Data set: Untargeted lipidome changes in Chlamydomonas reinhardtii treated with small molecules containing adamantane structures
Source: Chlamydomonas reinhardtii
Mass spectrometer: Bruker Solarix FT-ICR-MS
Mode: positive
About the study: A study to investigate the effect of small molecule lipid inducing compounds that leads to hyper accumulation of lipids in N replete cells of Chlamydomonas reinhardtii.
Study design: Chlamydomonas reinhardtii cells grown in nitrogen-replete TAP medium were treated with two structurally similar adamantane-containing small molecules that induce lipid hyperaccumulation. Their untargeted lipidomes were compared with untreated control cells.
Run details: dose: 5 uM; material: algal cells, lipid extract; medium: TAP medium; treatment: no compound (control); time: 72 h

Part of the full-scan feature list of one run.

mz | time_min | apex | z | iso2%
191.138 | 21.85 | 2.6e6 | - | -
395.253 | 21.85 | 2.6e6 | 2 | -
806.494 | 21.85 | 2.1e6 | - | -
904.511 | 21.85 | 1.9e6 | - | -
726.506 | 21.85 | 1.9e6 | - | -
191.141 | 21.85 | 1.8e6 | - | -
724.462 | 21.87 | 6.8e6 | - | -
1537.886 | 21.87 | 6.7e6 | 1 | 27
764.628 | 21.87 | 3.1e6 | 1 | -
765.663 | 21.87 | 2.8e6 | - | -
1538.731 | 21.87 | 2.1e6 | - | -
254.867 | 21.88 | 2.2e6 | - | -
1581.724 | 21.90 | 6.5e6 | - | -
382.287 | 21.90 | 4.2e6 | 2 | -
646.688 | 21.90 | 2.3e6 | - | -
790.382 | 21.90 | 2.1e6 | 2 | -
1509.857 | 21.90 | 1.7e6 | - | -
382.279 | 21.91 | 6.7e6 | - | -
725.479 | 21.91 | 3.2e6 | - | -
417.247 | 21.92 | 5.8e6 | 2 | -
1580.475 | 21.92 | 5.6e6 | 1 | 65
834.335 | 21.92 | 4.7e6 | 1 | 20
903.445 | 21.92 | 3.6e6 | 1 | -
791.485 | 21.92 | 3.2e6 | - | -
904.482 | 21.92 | 3.1e6 | - | -
1929.665 | 21.92 | 2.0e6 | - | -
921.546 | 21.92 | 1.8e6 | 1 | -
740.515 | 21.93 | 2.2e6 | - | -
917.516 | 21.93 | 2.1e6 | 1 | -
1583.728 | 21.93 | 1.9e6 | - | -
278.164 | 21.93 | 1.7e6 | 3 | -
917.450 | 21.94 | 1.8e6 | 1 | -
1582.847 | 21.95 | 5.4e6 | 1 | -
1686.010 | 21.95 | 2.6e6 | 1 | -
646.672 | 21.95 | 2.3e6 | - | -
1650.964 | 21.95 | 2.1e6 | 1 | 55
1513.819 | 21.96 | 4.8e6 | - | -
417.255 | 21.96 | 4.7e6 | 2 | -
904.503 | 21.96 | 3.2e6 | - | -
1667.983 | 21.96 | 3.2e6 | 1 | 53
395.262 | 21.97 | 2.7e6 | - | -
791.468 | 21.98 | 3.5e6 | - | -
740.463 | 21.98 | 2.5e6 | 1 | -
740.492 | 21.98 | 2.4e6 | 1 | -
798.567 | 22.00 | 2.8e6 | - | -
1584.850 | 22.02 | 1.9e6 | - | -
798.505 | 22.04 | 4.6e6 | 1 | -
791.523 | 22.04 | 2.4e6 | - | -
956.526 | 22.05 | 1.9e6 | - | -
954.411 | 22.06 | 6.5e6 | 1 | 20
954.482 | 22.06 | 4.8e6 | 1 | -
477.259 | 22.06 | 2.4e6 | 2 | -
771.442 | 22.07 | 1.8e6 | - | -
766.375 | 22.10 | 4.5e6 | - | -
768.467 | 22.10 | 4.0e6 | - | -
1703.029 | 22.10 | 2.6e6 | 1 | 52
646.731 | 22.11 | 2.7e6 | - | -
769.523 | 22.11 | 2.0e6 | - | -
646.265 | 22.11 | 2.0e6 | - | -
587.424 | 22.12 | 6.0e6 | 1 | -
383.260 | 22.13 | 8.4e6 | 2 | -
1516.832 | 22.13 | 7.7e6 | - | -
587.390 | 22.13 | 2.6e6 | 1 | -
255.510 | 22.13 | 1.7e6 | - | -
1514.727 | 22.14 | 6.1e6 | 1 | 53
587.439 | 22.14 | 4.8e6 | 1 | -
757.407 | 22.14 | 3.3e6 | 2 | -
587.454 | 22.14 | 3.2e6 | - | -
1703.842 | 22.14 | 1.8e6 | - | -
1936.510 | 22.15 | 5.5e6 | - | -
255.502 | 22.15 | 3.0e6 | 3 | -
757.506 | 22.15 | 1.8e6 | 2 | -
646.806 | 22.15 | 1.8e6 | - | -
399.260 | 22.16 | 2.6e6 | 2 | -
2257.304 | 22.16 | 1.9e6 | 1 | -
798.492 | 22.17 | 7.8e6 | 1 | 17
798.445 | 22.17 | 5.7e6 | 1 | 17
905.544 | 22.17 | 2.1e6 | - | -
1510.797 | 22.18 | 3.8e6 | - | -
1508.701 | 22.18 | 3.1e6 | - | -
1508.514 | 22.20 | 6.0e6 | 1 | 52
799.569 | 22.20 | 3.8e6 | - | -
1944.909 | 22.22 | 2.9e6 | - | -
1502.753 | 22.23 | 6.1e6 | - | -
784.483 | 22.23 | 6.1e6 | - | -
792.538 | 22.23 | 2.9e6 | - | -
571.444 | 22.24 | 8.2e6 | 1 | 15
743.418 | 22.24 | 3.6e6 | 1 | -
1485.893 | 22.24 | 2.5e6 | 1 | -
743.362 | 22.24 | 1.9e6 | - | -
571.399 | 22.25 | 4.9e6 | - | -
743.447 | 22.25 | 4.3e6 | 1 | -
743.469 | 22.25 | 2.7e6 | 1 | -
792.466 | 22.25 | 2.6e6 | - | -
761.479 | 22.26 | 7.5e6 | 1 | -
1502.484 | 22.26 | 5.9e6 | 1 | 46
1503.753 | 22.26 | 5.6e6 | 1 | 23
380.225 | 22.26 | 4.9e6 | 2 | -
1940.696 | 22.26 | 4.7e6 | - | -
285.719 | 22.26 | 2.1e6 | 2 | -
